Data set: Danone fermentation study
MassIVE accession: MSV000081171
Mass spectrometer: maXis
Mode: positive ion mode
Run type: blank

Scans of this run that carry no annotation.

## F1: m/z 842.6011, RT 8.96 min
842.6088:100 226.9500:85 362.9272:54 840.8882:36 822.9056:36 186.1263:31 822.5589:30 244.1608:26 90.9747:25 158.9638:25 81.0300:24 233.1767:24 840.2369:22 583.9175:21 386.9089:21 498.8970:21 242.9187:20 259.9751:20

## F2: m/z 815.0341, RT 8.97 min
815.0387:100 812.5640:15 785.5161:12 812.0609:10 791.5375:9 87.0451:8 226.9513:8 792.0297:7 150.1272:7 813.0702:7 139.0689:6 337.1067:6 791.4892:6 727.4807:6 244.1643:5 184.8898:5 813.3464:5 792.5330:5

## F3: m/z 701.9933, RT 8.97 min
698.9475:100 362.9243:73 430.9146:73 699.4573:73 698.4481:69 226.9506:68 699.9520:37 699.9932:37 158.9635:35 681.4751:30 498.9043:29 216.9210:25 235.1662:23 700.4636:22 336.9272:22 337.1071:22 645.7827:19 233.1738:19

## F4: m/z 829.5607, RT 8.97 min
829.5543:100 226.9480:46 692.7394:18 446.7282:17 117.0920:16 184.8879:15 315.1881:15 336.9265:13 456.8543:13 457.8481:13 747.3997:13 795.3547:13 587.5571:12 158.9647:12 430.9024:12 448.7160:12 465.2989:11 583.3678:11

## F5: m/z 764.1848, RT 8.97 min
764.1849:100 226.9514:55 762.1827:19 101.0718:12 352.7994:10 284.8167:8 705.7985:8 226.8766:8 630.9034:7 692.4361:6 757.2469:6 762.2686:6 352.7477:6 422.2923:6 739.5295:6 754.3423:6 315.1992:6 647.5225:6

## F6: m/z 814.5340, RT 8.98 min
814.5350:100 812.5554:15 226.9549:8 791.5309:7 812.0620:6 792.0264:6 785.5137:5 87.0423:4 792.5410:4 587.5365:3 786.0156:3 812.7608:3 258.1674:3 763.8257:2 337.1057:2 362.9356:2 342.2180:2 737.3727:2

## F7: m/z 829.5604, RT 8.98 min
829.5667:100 226.9480:46 826.5787:17 827.0842:17 806.5639:16 827.5859:15 362.9237:14 353.7961:12 805.5423:12 806.0490:11 827.9135:11 233.1741:10 826.8784:10 556.7736:10 328.7758:9 692.8405:9 556.8648:9 308.8172:9

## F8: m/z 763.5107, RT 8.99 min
763.5018:100 226.9526:76 158.9621:34 761.8553:16 352.8946:15 216.9054:14 417.3450:13 734.6760:12 252.8826:12 760.5374:11 488.8794:11 99.0794:10 101.0728:10 200.9489:10 184.8875:9 238.8314:9 284.8153:9 366.1589:9

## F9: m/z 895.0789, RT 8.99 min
895.0718:100 226.9499:67 216.9189:32 587.5422:24 841.9001:20 892.6204:20 218.9287:20 556.8601:19 815.0107:17 814.5409:17 284.8135:17 488.7776:16 541.2496:16 420.8858:15 158.9647:15 893.0972:15 660.8283:14 346.7848:14

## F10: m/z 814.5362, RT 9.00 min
814.5381:100 812.5589:10 812.0612:9 792.0400:7 791.5345:4 87.0452:4 226.9509:4 792.5339:3 763.0258:2 158.9636:2 764.2061:1 785.5195:1 258.1633:1 337.0962:1 769.0063:1 287.1837:1 427.7807:1 243.1587:1

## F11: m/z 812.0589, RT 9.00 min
792.0358:100 812.0573:92 791.5280:89 763.5186:43 87.0426:31 226.9507:26 768.5410:26 90.9763:25 793.0419:25 617.9340:21 183.0560:20 587.5447:19 200.9471:18 792.4033:17 216.9229:17 769.0236:17 810.5197:16 365.1417:15

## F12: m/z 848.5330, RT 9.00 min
845.0842:100 844.5790:80 845.5834:51 814.5379:26 815.0364:21 846.0915:19 815.5491:10 226.9517:10 846.5867:5 184.8903:4 816.0508:4 791.5482:4 844.0667:3 816.5323:3 844.4554:3 845.3395:3 200.9511:3 807.9910:2

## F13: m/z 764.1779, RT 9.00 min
764.1860:100 226.9475:55 87.0460:28 762.1913:23 762.5237:18 430.9079:18 284.8087:16 285.8104:15 352.7957:14 158.9665:14 295.8976:14 362.9231:13 624.8531:13 727.9644:13 762.2553:13 185.8869:12 226.8776:12 761.8459:12

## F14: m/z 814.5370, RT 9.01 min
814.5367:100 812.0656:11 812.5620:11 792.0446:3 791.5333:3 203.1273:1 87.0438:1 792.5264:1 763.0109:1 762.5125:1 197.1158:1 226.9498:1 764.1799:1 768.5407:1 243.9441:1 532.3185:1 785.5043:1 791.6033:1

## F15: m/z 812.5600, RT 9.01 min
791.5332:100 792.0314:98 812.5667:49 87.0454:43 226.9523:42 792.5488:42 763.0287:37 793.0740:26 203.1262:25 762.5051:24 768.5215:23 808.5392:20 258.1699:19 90.9769:19 117.0896:19 809.5303:19 158.9634:18 88.0484:16

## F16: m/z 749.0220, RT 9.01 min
749.0190:100 226.9499:24 745.1783:17 745.5569:15 747.4859:15 216.9236:14 353.7991:9 229.1518:9 714.1774:8 266.9526:8 482.9821:8 724.8014:8 140.0700:8 252.8732:8 396.9923:7 382.8646:7 184.8943:7 350.7967:7

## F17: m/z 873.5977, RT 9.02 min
873.5920:100 871.5760:75 593.2730:38 226.9517:36 594.2791:23 592.2739:20 284.8168:19 533.2509:18 362.9299:15 871.0822:13 634.8712:12 870.6149:11 430.9071:10 445.2710:10 534.2520:10 641.4313:8 240.1909:7 283.1606:7

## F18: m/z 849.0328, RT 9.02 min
845.0827:100 845.5832:99 814.5325:74 815.0460:62 846.0939:45 844.5859:42 815.5420:30 816.0571:20 226.9498:16 846.5982:14 844.6415:10 284.8201:10 200.9550:9 218.9204:9 184.8875:7 814.9548:6 805.5327:6 847.0887:6

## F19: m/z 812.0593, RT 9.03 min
812.0593:100 791.5312:55 792.0369:43 87.0435:27 226.9545:13 793.5574:10 762.5040:10 226.1215:8 337.1021:8 763.0140:8 810.0948:8 184.8914:7 792.5410:7 763.5046:7 287.1790:7 472.9003:7 793.0297:6 625.4214:6

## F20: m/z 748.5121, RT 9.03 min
748.5156:100 746.0358:15 745.1816:14 226.9545:12 746.5513:10 184.8872:9 99.0824:8 81.0314:7 744.4576:7 661.4011:6 747.0092:6 679.4547:6 488.7645:6 514.8313:5 602.7126:5 745.5282:5 362.8647:5 488.7997:5

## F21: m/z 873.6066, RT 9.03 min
873.6053:100 871.5690:50 593.2736:35 533.2502:34 226.9526:26 362.9272:13 430.9146:11 594.2809:11 592.2635:10 871.1270:9 534.2668:9 158.9638:7 566.8870:7 90.9772:7 844.5823:6 844.0560:6 583.4103:6 446.7176:6

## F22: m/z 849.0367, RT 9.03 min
815.0353:100 814.5356:81 845.0823:80 845.5854:73 815.5380:30 846.0851:28 844.5767:24 226.9510:24 792.0357:17 816.0336:15 846.6100:11 184.8839:10 822.2314:9 814.9769:9 243.9403:9 822.5794:9 420.8793:8 87.9578:7

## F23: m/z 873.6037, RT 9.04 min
873.6033:100 871.5778:34 533.2493:18 593.2759:17 871.1340:11 430.9144:8 226.9510:8 158.9654:7 592.2703:6 594.2838:5 461.2313:5 534.2580:4 117.1003:4 496.8336:3 566.8869:3 702.8627:3 227.9513:3 844.0724:3

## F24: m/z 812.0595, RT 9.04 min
791.5331:100 792.0392:85 812.0692:43 226.9500:35 87.0447:32 792.5277:25 762.5070:20 768.5297:16 762.9995:14 252.8754:10 261.1682:10 337.1072:10 182.1249:10 417.2510:10 533.3246:10 728.5052:10 728.0001:10 81.0293:10

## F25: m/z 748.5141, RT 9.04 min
748.5140:100 226.9537:10 744.8586:9 745.5141:8 746.5435:8 746.0607:6 745.1822:5 745.8411:5 264.1773:4 745.8832:4 720.1069:4 252.8829:4 747.0106:4 158.9646:3 276.1427:3 243.9415:3 302.2139:3 709.7593:3

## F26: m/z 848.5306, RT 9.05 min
845.0857:100 844.5867:95 845.5911:82 814.5350:74 815.0386:70 226.9465:28 815.5391:22 846.0909:13 791.5464:10 816.0236:10 200.9469:8 574.8691:7 814.4676:7 815.1727:7 848.5356:7 184.8880:6 845.5239:6 844.0723:6

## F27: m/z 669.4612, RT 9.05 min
669.4689:100 226.9505:74 666.2135:37 158.9625:30 362.9273:29 430.9089:28 667.4467:19 665.9368:19 233.1704:13 666.9862:12 306.9096:12 665.9735:12 666.4501:12 182.8965:11 667.1210:11 498.9113:10 242.9260:10 510.7925:10

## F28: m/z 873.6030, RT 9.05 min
873.6015:100 871.5812:22 226.9553:9 533.2552:8 593.2711:7 871.1306:7 362.9268:4 184.8898:4 566.8916:3 158.9667:3 227.9529:3 534.2689:3 837.0395:3 594.2765:2 595.2811:2 459.2208:2 702.8564:2 462.2353:2

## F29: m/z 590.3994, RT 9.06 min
587.5479:100 588.5509:53 590.4064:39 252.8758:4 216.9237:4 588.3950:3 456.8351:2

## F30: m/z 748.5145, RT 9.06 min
748.5133:100 746.0473:7 99.0803:5 744.8292:4 745.4102:3 157.1231:3 745.1696:3 746.5132:3 473.8278:3 184.8883:2 745.4859:2 216.9337:2 456.8300:2 322.2191:2 252.8797:2 200.9492:2 704.4907:2 353.8008:2

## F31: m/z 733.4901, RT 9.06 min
733.4915:100 226.9502:67 430.9149:17 158.9597:14 216.9286:11 115.0743:11 731.0078:10 731.5330:10 718.4194:8 730.4962:7 636.4431:6 731.9673:6 480.7172:5 282.8830:5 327.8670:5 273.1905:5 326.8994:5 333.6967:5

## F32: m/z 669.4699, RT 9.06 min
226.9505:100 666.9538:41 666.4502:26 666.7737:26 665.9577:25 666.7300:23 158.9648:23 362.9248:22 667.4655:19 430.9057:18 667.4109:17 666.2000:16 90.9787:15 294.9363:13 174.9511:13 538.6093:13 87.0411:11 667.7914:11

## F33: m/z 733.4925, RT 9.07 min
733.4902:100 226.9532:26 430.9166:16 99.0808:12 731.5201:12 158.9667:12 730.4919:9 681.9709:7 698.4406:7 362.9459:6 624.6783:6 731.0255:6 710.4954:6 284.8173:6 157.1165:5 686.0271:5 431.9052:5 177.1167:5

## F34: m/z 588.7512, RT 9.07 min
184.8900:100 186.1223:68 267.1803:49 117.0911:46 586.4722:45 529.9080:41 252.8841:39 226.9235:37 476.9726:37 135.0964:34 422.2812:34 284.9275:33 573.2754:32

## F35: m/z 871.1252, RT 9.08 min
226.9516:100 593.2759:87 871.1353:40 533.2626:34 566.8854:26 534.2578:25 362.9281:22 594.2823:21 634.8819:20 595.2802:16 734.0087:15 158.9638:15 619.4108:15 430.9204:14 525.3658:13 583.3959:13 474.5580:12 867.5672:12

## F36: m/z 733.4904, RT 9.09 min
733.4915:100 226.9515:19 731.0150:15 430.9216:13 698.4622:9 158.9646:8 689.4389:6 731.5116:6 710.9899:5 362.9308:5 631.3969:5 710.4871:5 730.5455:4 689.9647:4 184.8888:4 253.8787:4 254.8710:3 336.9299:3

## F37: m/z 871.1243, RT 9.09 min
593.2767:100 871.1210:48 226.9506:44 534.2597:41 498.8897:38 867.5571:34 594.2807:27 566.8716:26 158.9662:26 533.2468:23 233.1741:20 460.2244:20 243.9403:19 592.2722:18 176.1330:17 179.8540:17 352.7996:17 857.3313:17

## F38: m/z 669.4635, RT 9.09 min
226.9520:100 666.2051:53 666.4492:36 666.7823:28 362.9228:27 665.9640:26 115.1114:17 667.4835:16 498.8971:14 666.7165:14 667.4126:14 648.1129:10 329.9814:9 444.2705:9 177.1161:9 342.8427:9 430.9145:9 452.7307:9

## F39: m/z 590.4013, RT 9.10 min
590.4001:100 587.5482:88 588.5483:47 184.8886:8 226.9547:6 216.9210:4 587.4768:3 588.3863:3 588.8845:3 352.9023:3 587.4288:3 117.0905:3 244.1648:3 186.1228:3 267.1770:3 371.2412:3 354.8904:2 420.8799:2

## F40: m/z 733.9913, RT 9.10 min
733.9918:100 226.9508:18 158.9644:9 731.5120:8 430.9136:7 362.9256:5 710.4874:5 175.1358:5 90.9745:4 710.9865:4 689.4370:3 731.0136:3 99.0805:3 731.4589:3 732.0210:3 216.9180:3 681.4580:3 323.0287:3

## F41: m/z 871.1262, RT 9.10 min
226.9502:100 593.2765:83 533.2496:74 158.9646:54 871.1155:49 430.9206:40 117.0899:36 184.8876:20 566.8903:20 850.5854:19 869.5901:16 592.2526:14 159.9681:14 394.9011:14 545.3591:14 566.8511:14 313.1945:13 785.5084:13

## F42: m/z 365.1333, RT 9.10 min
365.1374:100 158.9622:16 90.9771:12 226.9503:11 184.8860:6 363.2436:4 252.8786:3 243.1041:2 158.9278:2 132.9877:2 228.9650:2 250.8948:2 256.0859:2 80.9488:1 230.9812:1 363.1643:1 162.9977:1 202.8922:1

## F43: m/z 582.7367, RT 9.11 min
580.3885:100 226.9545:99 184.8849:79 579.9325:62 579.3865:56 267.1779:52 117.0917:51 579.6371:48 516.8000:42 448.9077:40 514.7837:37 580.2939:37 580.7086:35 580.5905:34 81.0319:33 273.1861:32 351.2255:32 580.0299:32

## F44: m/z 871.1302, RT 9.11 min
226.9512:100 871.1222:81 593.2758:70 362.9220:31 566.8925:29 158.9662:29 592.2657:29 533.2626:27 175.1350:23 117.0874:23 498.9059:18 594.2679:17 786.0162:17 430.9078:14 793.5391:14 863.1104:14 867.5677:13 869.5891:12

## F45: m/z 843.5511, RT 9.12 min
843.5582:100 841.5746:45 841.9214:32 841.2423:27 226.9519:26 840.8755:17 820.5756:16 841.0790:15 814.5375:11 839.9219:10 184.8905:9 821.5526:9 821.0530:9 87.0296:8 841.3154:8 396.2578:8 815.0390:8 819.0596:8

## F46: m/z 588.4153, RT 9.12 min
226.9490:100 117.0937:51 216.9197:49 158.9608:47 305.8540:41 352.8947:41 184.8867:36 247.8225:34 313.1977:31 429.2766:28 252.8724:28 529.1117:27 267.1779:24 461.8003:24 420.8855:22 388.8557:21 547.9802:21 177.1149:20

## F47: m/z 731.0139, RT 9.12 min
727.9672:100 727.4650:96 226.9490:85 728.4854:74 731.0154:44 430.9117:30 158.9617:26 184.8883:23 706.1440:22 729.0104:20 729.4808:20 524.8270:17 710.9874:16 157.1182:15 185.8889:15 320.8599:15 498.9110:15 592.8091:15

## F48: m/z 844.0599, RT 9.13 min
844.0559:100 841.5757:26 841.0798:17 840.9021:11 841.9189:10 842.2366:8 226.9532:8 87.0445:8 842.0895:6 820.5560:4 821.0609:4 841.2319:4 822.2306:4 362.9230:3 676.8677:2 815.5424:2 792.0638:2 815.0121:2

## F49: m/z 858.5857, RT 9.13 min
858.5842:100 226.9505:76 184.8895:14 216.9208:13 87.0469:13 205.0804:11 690.3260:11 487.5644:10 835.5767:10 126.9763:9 702.4622:9 157.1065:9 584.6998:8 856.9289:8 352.8907:8 353.7966:8 815.5464:8 242.9254:7

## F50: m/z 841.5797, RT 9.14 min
841.5732:100 820.5471:93 226.9515:86 821.5649:57 821.0551:50 362.9294:26 87.0450:21 837.6017:16 357.1918:16 783.5294:15 200.9523:15 756.4986:14 365.1345:13 705.4551:13 346.7884:12 421.8069:12 184.8859:12 566.8768:11

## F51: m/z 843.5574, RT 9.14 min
843.5585:100 841.5807:19 841.0836:9 841.9049:7 821.0524:7 820.5552:6 841.2416:5 87.0451:4 821.5490:4 226.9553:4 840.9019:2 840.9619:2 362.9293:2 814.5273:2 822.0513:1 117.0898:1 791.5406:1 840.2501:1

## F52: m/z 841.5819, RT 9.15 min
841.5788:100 821.0583:68 820.5602:58 226.9537:42 791.5376:38 792.0363:29 821.5630:28 839.9067:27 87.0439:24 566.8858:21 820.5182:20 203.1288:17 90.9752:16 837.5859:16 362.9271:15 822.0634:12 158.9632:12 798.5540:11

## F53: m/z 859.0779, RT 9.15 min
859.0812:100 226.9538:58 856.5870:23 556.8551:19 158.9664:17 215.1473:17 117.0918:17 320.8565:15 90.9761:14 294.9383:13 312.8278:13 115.0769:13 545.3568:13 692.7405:12 242.9182:12 329.1936:12 842.2361:12 847.9222:12

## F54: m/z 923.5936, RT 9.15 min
922.0145:100 923.5986:20 226.9503:12 789.9930:9 677.9741:9 921.6163:8 158.9645:8 843.5520:7 565.9722:7 247.9286:6 844.5847:4 899.9410:4 921.1353:4 844.0816:4 420.8929:3 90.9769:3 543.9502:3 835.5595:3

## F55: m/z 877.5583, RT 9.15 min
874.1065:100 873.6025:73 874.6083:49 875.1085:20 844.0582:8 875.6137:8 843.5582:7 873.0880:5 873.5192:4 844.5657:3 845.0861:2 873.9951:2 874.9874:2

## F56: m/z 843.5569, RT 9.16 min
843.5563:100 841.5804:13 841.0824:13 841.9052:6 821.0527:5 820.5510:4 87.0444:4 821.5542:4 840.8962:2 841.2417:2 797.5644:1 791.5253:1 841.6766:1 362.9261:1 258.1619:1 841.3082:1 203.1241:1 839.9078:1

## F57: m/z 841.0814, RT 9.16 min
820.5598:100 841.0747:79 821.0520:69 87.0426:47 226.9514:46 821.5577:33 756.4944:19 362.9206:17 792.0234:16 81.0332:15 837.5775:13 158.9630:13 298.9706:12 798.0292:11 294.9442:11 203.1275:10 822.0824:10 430.9192:10

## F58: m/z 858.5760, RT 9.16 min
858.5814:100 226.9542:57 216.9237:21 117.0914:19 855.5856:15 835.5668:14 362.9297:14 352.7929:13 719.8862:13 184.8897:12 379.9059:12 252.8819:12 834.5856:12 158.9638:11 508.7141:10 173.1274:10 490.8519:10 856.5846:10

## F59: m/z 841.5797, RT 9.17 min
841.5796:100 820.5510:41 821.0563:38 226.9526:17 87.0429:16 821.5583:15 822.0580:10 792.0271:9 702.8606:8 791.5192:8 81.0305:8 792.5357:8 822.5593:7 158.9693:6 566.8828:6 823.5514:5 570.3563:5 839.9348:5

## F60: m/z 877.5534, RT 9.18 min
874.1034:100 873.6012:90 874.6053:57 875.1076:30 843.5566:26 844.0625:21 844.5659:9 875.6087:8 873.0939:5 845.0616:4 821.0603:3 820.5480:3 336.9238:3 226.9479:2 843.9901:2 874.2886:2 850.0720:2 873.7750:2

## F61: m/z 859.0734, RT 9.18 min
859.0745:100 857.5709:65 226.9487:28 184.8870:17 158.9672:16 856.0945:16 856.2488:14 216.9198:13 252.8772:13 855.0898:12 834.5619:11 857.4293:10 175.1369:9 354.8857:9 352.8849:8 855.6142:8 739.5202:8 370.8358:8

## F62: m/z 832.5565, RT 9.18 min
226.9512:100 87.0440:30 184.8875:22 158.9616:19 430.9112:19 200.1236:18 829.5676:16 830.0680:16 362.9188:16 216.9264:16 287.1811:14 828.5468:14 320.8593:13 255.1521:11 227.9572:11 829.0288:10 204.1269:10 258.1631:9

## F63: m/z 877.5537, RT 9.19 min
874.1103:100 873.6068:90 874.6075:62 843.5583:44 844.0616:20 875.1102:19 844.5735:17 845.0746:7 875.6057:7 873.0687:6 226.9515:5 820.5573:4 821.0530:3 843.4249:3 873.7131:2 559.5217:2 844.4581:2 874.4768:2

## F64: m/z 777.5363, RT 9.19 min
777.5404:100 216.9171:20 184.8864:16 226.9540:13 370.2617:13 771.0609:12 775.7399:11 252.8753:11 452.9091:11 570.3984:10 298.9532:10 540.9050:10 405.9221:9 506.7556:9 662.8297:9 757.3666:9 158.9639:9 419.8026:9

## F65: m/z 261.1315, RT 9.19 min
261.1293:100 189.0905:3 90.9764:3

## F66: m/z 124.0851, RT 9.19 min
124.0864:100 100.9368:2

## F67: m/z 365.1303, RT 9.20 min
90.9776:100 226.9549:77 158.9631:72 184.8880:41 185.8889:14 363.2595:11 320.8169:9 230.9975:9 294.8713:8 320.8681:7 137.0558:7 161.1257:6 228.9541:6 243.0978:6 252.8661:5 361.3081:5

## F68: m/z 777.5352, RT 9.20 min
777.5338:100 158.9625:13 216.9192:11 284.8141:10 775.5551:10 184.8915:8 117.0951:8 774.5530:8 488.7950:8 258.1639:7 776.0337:7 157.1195:6 665.6349:6 286.8091:6 200.9534:6 761.3830:6 540.8948:5 705.3896:5

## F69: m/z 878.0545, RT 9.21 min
874.1045:100 874.6085:75 844.0552:72 843.5550:67 875.1258:40 844.5618:31 873.6050:28 845.0722:17 226.9552:13 820.5577:7 874.7768:7 873.3100:6 90.9761:6 445.2746:5 420.8848:5 845.1988:5 346.7715:5 414.7818:4

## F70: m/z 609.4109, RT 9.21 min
609.4167:100 226.9525:25 336.9333:18 606.4019:18 588.3878:16 200.9518:16 337.1081:15 472.9054:13 243.9428:11 243.1711:11 158.9658:10 589.4061:9 540.8933:9 283.2729:9 295.1545:9 438.1946:9 593.7233:9 589.3785:8

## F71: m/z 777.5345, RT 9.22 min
777.5369:100 226.9506:12 200.9525:11 158.9629:7 216.9226:6 87.0460:5 313.1961:4 362.9336:4 472.9039:4 756.5410:4 775.0436:4 757.5084:4 101.0972:3 378.8285:3 284.8162:3 525.8517:3 775.5018:3 276.8117:3

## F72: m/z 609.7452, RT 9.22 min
609.7521:100 200.9546:9 186.1224:9 336.9273:9 472.8937:8 527.8228:6 590.0538:6 606.4233:6 281.0416:6 590.0003:6 488.3208:6 201.9534:5 226.9438:5 590.6717:5 337.1013:4 587.3411:4 284.2712:4 87.0451:4

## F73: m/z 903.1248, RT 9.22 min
903.1250:100 226.9503:48 901.6053:17 900.6256:17 899.9365:14 216.9226:12 880.6041:8 900.1253:7 362.9236:7 874.1163:7 880.9416:7 881.9292:7 587.5481:6 498.9055:6 899.6222:6 294.9327:5 588.5319:5 184.8899:5

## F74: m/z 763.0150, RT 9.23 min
763.0097:100 226.9523:37 158.9603:15 216.9208:14 740.0104:12 740.5204:11 761.0470:10 739.5266:10 760.0366:9 430.9113:8 184.8922:8 710.4784:8 362.9241:8 624.7422:6 352.8054:6 734.0121:6 252.8690:6 755.2266:6
